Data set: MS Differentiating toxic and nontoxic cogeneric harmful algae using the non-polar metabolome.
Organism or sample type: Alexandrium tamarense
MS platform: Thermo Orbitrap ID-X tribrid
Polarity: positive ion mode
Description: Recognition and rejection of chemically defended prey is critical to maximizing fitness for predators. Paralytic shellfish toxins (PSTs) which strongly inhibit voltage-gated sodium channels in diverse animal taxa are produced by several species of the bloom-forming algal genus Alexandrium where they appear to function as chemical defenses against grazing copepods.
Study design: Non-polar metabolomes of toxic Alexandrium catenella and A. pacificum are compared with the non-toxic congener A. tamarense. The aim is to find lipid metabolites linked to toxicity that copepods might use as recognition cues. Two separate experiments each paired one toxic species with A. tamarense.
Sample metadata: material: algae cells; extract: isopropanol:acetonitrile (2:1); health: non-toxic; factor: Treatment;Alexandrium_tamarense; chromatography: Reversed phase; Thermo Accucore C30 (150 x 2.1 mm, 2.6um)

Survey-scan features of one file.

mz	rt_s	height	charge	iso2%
780.629	417	1.3e6	1	-
972.708	417	1.3e6	1	-
860.734	417	1.1e6	1	29
900.729	417	8.3e5	-	-
980.770	417	7.7e5	1	-
837.658	417	7.6e5	-	-
965.663	418	2.2e6	1	-
899.695	418	1.7e6	1	11
1044.802	418	1.3e6	1	33
982.749	418	1.1e6	1	-
553.441	418	1.1e6	1	-
873.680	418	8.5e5	-	-
946.771	418	6.6e5	-	-
552.433	418	5.2e5	-	-
338.342	418	4.8e5	-	-
796.645	418	4.2e5	1	-
1030.865	418	4.1e5	1	-
768.672	418	3.9e5	-	-
746.630	418	3.7e5	-	-
990.833	418	2.5e6	1	16
1081.308	418	2.5e6	1	99
1030.786	418	2.0e6	1	24
988.739	418	1.0e6	-	-
1095.323	418	6.6e5	1	85
1016.849	418	6.0e5	-	-
1753.334	418	4.1e5	1	79
1701.303	418	3.8e5	1	-
978.833	419	3.1e6	1	23
948.708	419	2.1e6	1	29
964.739	419	1.8e6	-	-
1004.849	419	1.3e6	1	35
1657.246	419	8.3e5	1	-
1651.287	419	6.7e5	1	74
922.762	419	4.9e5	-	-
1313.047	419	3.8e5	1	87
448.327	419	3.7e5	-	-
822.661	420	2.0e6	1	-
931.758	420	1.1e6	-	-
917.579	420	8.3e5	1	-
890.724	420	7.6e5	1	-
886.747	420	7.0e5	-	-
876.708	420	6.8e5	1	-
855.590	420	6.2e5	1	-
1218.949	420	5.4e5	1	57
866.635	420	5.5e5	-	-
747.608	420	5.5e5	-	-
1573.967	421	2.2e6	1	57
992.791	421	1.5e6	1	15
810.661	421	1.2e6	-	-
846.661	421	1.2e6	1	-
892.703	421	8.0e5	1	-
740.619	421	6.3e5	1	-
1085.847	421	5.7e5	1	-
808.703	421	5.4e5	1	-
952.760	421	4.3e5	-	-
852.729	421	4.0e5	1	-
734.630	421	3.8e5	-	-
832.703	421	3.1e6	1	-
712.588	421	3.0e6	1	11
965.742	421	1.6e6	-	-
915.705	421	8.1e5	1	-
929.615	421	7.2e5	1	26
889.689	421	6.4e5	-	-
916.797	421	6.4e5	1	-
838.661	421	4.5e5	-	-
891.647	422	3.2e6	1	-
1020.801	422	3.2e6	1	-
910.750	422	2.9e6	1	13
884.734	422	2.6e6	-	-
958.750	422	1.4e6	1	-
928.739	422	1.3e6	1	-
902.781	422	1.2e6	1	-
942.755	422	9.4e5	1	-
695.561	422	6.5e5	1	-
924.708	422	3.3e6	1	23
970.786	422	2.9e6	1	-
918.718	422	1.2e6	1	17
996.801	422	1.0e6	1	29
940.739	422	7.8e5	-	-
863.616	422	5.8e5	1	-
1077.758	422	5.3e5	1	27
955.779	422	3.7e5	-	-
1056.802	423	2.9e6	1	-
1070.817	423	1.9e6	1	-
697.718	423	1.8e6	1	-
898.692	423	1.7e6	-	-
982.786	423	1.7e6	1	35
1014.755	423	1.6e6	1	-
990.737	423	1.0e6	-	-
711.734	423	1.0e6	1	-
917.663	423	9.6e5	1	35
1158.818	423	7.4e5	1	29
1103.773	423	6.1e5	1	27
888.765	423	5.1e5	-	-
952.797	423	4.6e5	1	-
832.682	423	4.1e5	1	-
1805.365	423	4.0e5	-	-
1032.802	423	2.6e6	1	28
991.679	423	2.5e6	1	-
1046.817	423	1.8e6	1	25
990.754	423	1.6e6	1	23
885.738	423	1.5e6	-	-
882.698	423	8.5e5	1	-
860.734	423	5.8e5	-	-
938.781	423	5.7e5	1	-
742.633	423	4.6e5	1	-
901.548	423	4.4e5	1	-
979.679	423	4.1e5	-	-
967.679	424	2.4e6	1	23
934.750	424	2.0e6	1	-
784.645	424	7.3e5	1	-
1349.047	424	6.9e5	1	34
994.330	424	4.3e5	1	88
811.664	425	8.1e5	-	-
1229.821	425	7.8e5	1	43
810.697	425	7.6e5	1	-
815.674	425	6.4e5	1	-
1250.881	425	6.1e5	1	38
1056.821	425	5.4e5	1	-
954.812	425	4.8e5	-	-
804.672	425	2.9e6	1	13
841.632	425	2.8e6	1	15
864.708	425	1.7e6	1	-
824.713	425	5.6e5	-	-
1399.064	425	5.1e5	1	43
984.765	426	2.2e6	1	27
810.719	426	1.1e6	1	-
716.619	426	7.8e5	1	-
1099.863	426	5.7e5	1	-
623.682	426	5.0e5	-	-
1156.347	426	4.0e5	1	107
972.802	426	3.3e6	1	24
916.739	426	2.0e6	1	-
936.766	426	1.4e6	-	-
536.577	426	1.0e6	1	-
760.645	426	6.6e5	1	-
1170.344	426	5.8e5	1	50
1169.343	426	4.8e5	-	-
835.722	426	4.8e5	-	-
1155.327	427	2.2e6	1	90
990.797	427	1.8e6	1	23
1442.091	427	6.6e5	1	50
1017.694	427	5.7e5	1	-
891.705	427	4.0e5	-	-
950.723	427	2.9e6	1	23
642.603	427	2.2e6	1	9
886.750	427	1.4e6	1	-
994.786	427	1.0e6	1	-
915.718	427	8.0e5	-	-
966.738	427	7.2e5	-	-
1859.412	427	6.2e5	1	-
1082.817	427	6.2e5	1	-
863.673	427	5.4e5	1	-
1809.391	427	5.3e5	1	82
647.559	427	5.0e5	-	-
980.770	427	4.8e5	1	-
906.719	427	4.3e5	1	-
904.760	427	3.8e5	-	-
993.694	428	3.0e6	1	27
878.745	428	1.6e6	1	-
1341.079	428	1.1e6	1	44
959.653	428	6.4e5	1	-
901.710	428	5.7e5	1	-
1864.367	428	4.4e5	1	-
928.797	428	4.3e5	1	-
1569.252	428	3.7e5	-	-
1072.833	428	2.4e6	1	30
1016.770	428	1.8e6	-	-
565.603	428	5.3e5	-	-
854.745	428	4.4e5	1	-
1758.368	428	3.8e5	-	-
1583.156	428	3.6e5	-	-
920.771	429	3.1e6	1	-
824.677	429	1.5e6	1	-
948.786	429	1.4e6	1	-
1018.865	429	1.1e6	1	28
1000.739	429	8.3e5	1	-
1032.881	429	7.2e5	1	-
976.739	429	7.1e5	1	-
1831.381	429	6.6e5	1	79
929.616	429	4.9e5	1	-
1807.381	429	4.7e5	1	-
1786.321	429	4.0e5	1	71
904.795	429	3.8e5	-	-
1442.423	429	3.6e5	-	-
858.719	430	2.2e6	1	-
1096.852	430	2.1e6	1	-
786.661	430	1.4e6	1	-
1680.323	430	1.1e6	1	-
834.719	430	9.5e5	-	-
937.769	430	9.3e5	-	-
748.645	430	8.3e5	1	-
1299.032	430	6.7e5	1	45
1781.366	430	6.2e5	1	-
1679.319	430	4.7e5	-	-
1703.319	430	2.3e6	1	86
1729.335	430	1.8e6	1	85
928.760	430	1.1e6	-	-
836.734	430	8.0e5	1	-
1033.803	430	7.6e5	1	-
